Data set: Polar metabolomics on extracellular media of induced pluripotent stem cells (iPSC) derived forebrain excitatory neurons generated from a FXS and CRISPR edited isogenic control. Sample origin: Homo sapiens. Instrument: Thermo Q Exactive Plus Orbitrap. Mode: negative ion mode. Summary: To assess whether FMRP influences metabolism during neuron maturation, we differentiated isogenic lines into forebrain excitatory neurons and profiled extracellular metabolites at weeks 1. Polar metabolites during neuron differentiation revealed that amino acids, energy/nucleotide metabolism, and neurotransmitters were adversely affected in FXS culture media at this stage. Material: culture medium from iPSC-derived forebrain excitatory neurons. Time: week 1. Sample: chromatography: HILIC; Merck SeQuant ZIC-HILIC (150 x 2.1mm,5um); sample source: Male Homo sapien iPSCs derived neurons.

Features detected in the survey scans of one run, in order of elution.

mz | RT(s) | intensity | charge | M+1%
134.972 | 392 | 3.5e4 | - | -
273.131 | 392 | 3.4e4 | 1 | 17
260.129 | 392 | 3.0e4 | - | -
121.087 | 393 | 2.4e5 | - | -
194.043 | 393 | 1.5e5 | - | -
174.062 | 393 | 8.7e4 | - | -
156.063 | 393 | 7.7e4 | - | -
206.046 | 393 | 6.5e4 | - | -
339.105 | 393 | 4.8e4 | - | -
124.039 | 393 | 4.5e4 | - | -
223.109 | 393 | 3.7e4 | - | -
291.066 | 393 | 3.5e4 | - | -
346.058 | 393 | 4.7e4 | - | -
156.066 | 394 | 1.1e5 | - | -
220.083 | 394 | 1.1e5 | - | -
227.105 | 394 | 8.7e4 | - | -
246.990 | 394 | 6.4e4 | - | -
187.097 | 394 | 5.9e4 | - | -
268.096 | 394 | 5.9e4 | - | -
119.035 | 394 | 5.8e4 | - | -
158.054 | 394 | 5.8e4 | - | -
227.068 | 394 | 5.7e4 | - | -
149.035 | 394 | 5.7e4 | - | -
270.111 | 394 | 5.2e4 | - | -
134.054 | 394 | 4.8e4 | - | -
238.870 | 394 | 4.8e4 | - | -
133.991 | 394 | 4.3e4 | - | -
189.089 | 394 | 4.1e4 | - | -
226.085 | 394 | 3.9e4 | - | -
257.079 | 394 | 3.8e4 | - | -
280.095 | 394 | 3.7e4 | - | -
252.089 | 394 | 3.7e4 | - | -
225.078 | 394 | 3.6e4 | - | -
238.085 | 394 | 3.4e4 | - | -
241.072 | 394 | 3.1e4 | - | -
327.160 | 394 | 3.0e4 | - | -
310.142 | 394 | 2.9e4 | - | -
253.117 | 396 | 6.1e4 | - | -
345.060 | 396 | 4.9e4 | - | -
234.036 | 396 | 4.5e4 | - | -
236.125 | 396 | 4.3e4 | - | -
235.134 | 396 | 3.8e4 | - | -
260.115 | 396 | 3.4e4 | - | -
270.100 | 396 | 3.1e4 | - | -
173.064 | 397 | 2.5e5 | - | -
116.077 | 397 | 1.0e5 | - | -
88.039 | 397 | 8.2e4 | - | -
328.102 | 397 | 8.1e4 | - | -
116.083 | 399 | 1.6e5 | - | -
116.077 | 399 | 1.5e5 | - | -
132.867 | 399 | 7.1e4 | - | -
154.086 | 399 | 6.4e4 | - | -
162.055 | 399 | 4.1e4 | - | -
228.017 | 399 | 3.8e4 | - | -
116.080 | 400 | 9.9e4 | - | -
170.118 | 400 | 5.6e4 | - | -
124.970 | 400 | 4.8e4 | - | -
168.033 | 402 | 2.3e5 | - | -
95.979 | 402 | 1.5e5 | - | -
208.934 | 402 | 6.6e4 | - | -
362.086 | 402 | 5.8e4 | - | -
260.013 | 402 | 4.8e4 | - | -
325.144 | 402 | 4.7e4 | - | -
291.094 | 402 | 4.3e4 | - | -
220.101 | 402 | 4.2e4 | - | -
344.043 | 402 | 4.1e4 | - | -
288.109 | 402 | 3.6e4 | - | -
309.092 | 402 | 3.5e4 | - | -
151.039 | 402 | 3.5e4 | - | -
251.101 | 402 | 1.1e5 | - | -
79.956 | 403 | 6.9e4 | - | -
211.097 | 403 | 5.8e4 | - | -
269.099 | 403 | 5.6e4 | - | -
167.107 | 403 | 5.5e4 | - | -
232.925 | 403 | 5.5e4 | - | -
225.099 | 403 | 4.7e4 | - | -
297.244 | 403 | 3.5e4 | - | -
288.022 | 403 | 3.0e4 | - | -
156.056 | 404 | 1.9e5 | - | -
196.062 | 404 | 1.7e5 | - | -
188.057 | 404 | 1.6e5 | - | -
341.108 | 404 | 1.6e5 | 1 | 17
114.018 | 404 | 1.3e5 | - | -
213.078 | 404 | 1.2e5 | - | -
114.046 | 404 | 8.5e4 | - | -
154.048 | 404 | 7.2e4 | - | -
282.111 | 404 | 6.0e4 | - | -
143.070 | 404 | 6.0e4 | - | -
116.034 | 404 | 5.9e4 | - | -
119.035 | 404 | 5.3e4 | - | -
214.109 | 404 | 4.8e4 | - | -
236.094 | 404 | 4.1e4 | - | -
253.217 | 404 | 3.5e4 | - | -
241.120 | 404 | 3.3e4 | - | -
355.188 | 404 | 2.9e4 | - | -
190.073 | 406 | 2.8e5 | - | -
116.024 | 406 | 2.8e5 | - | -
201.077 | 406 | 2.6e5 | - | -
183.067 | 406 | 2.5e5 | - | -
212.094 | 406 | 2.4e5 | - | -
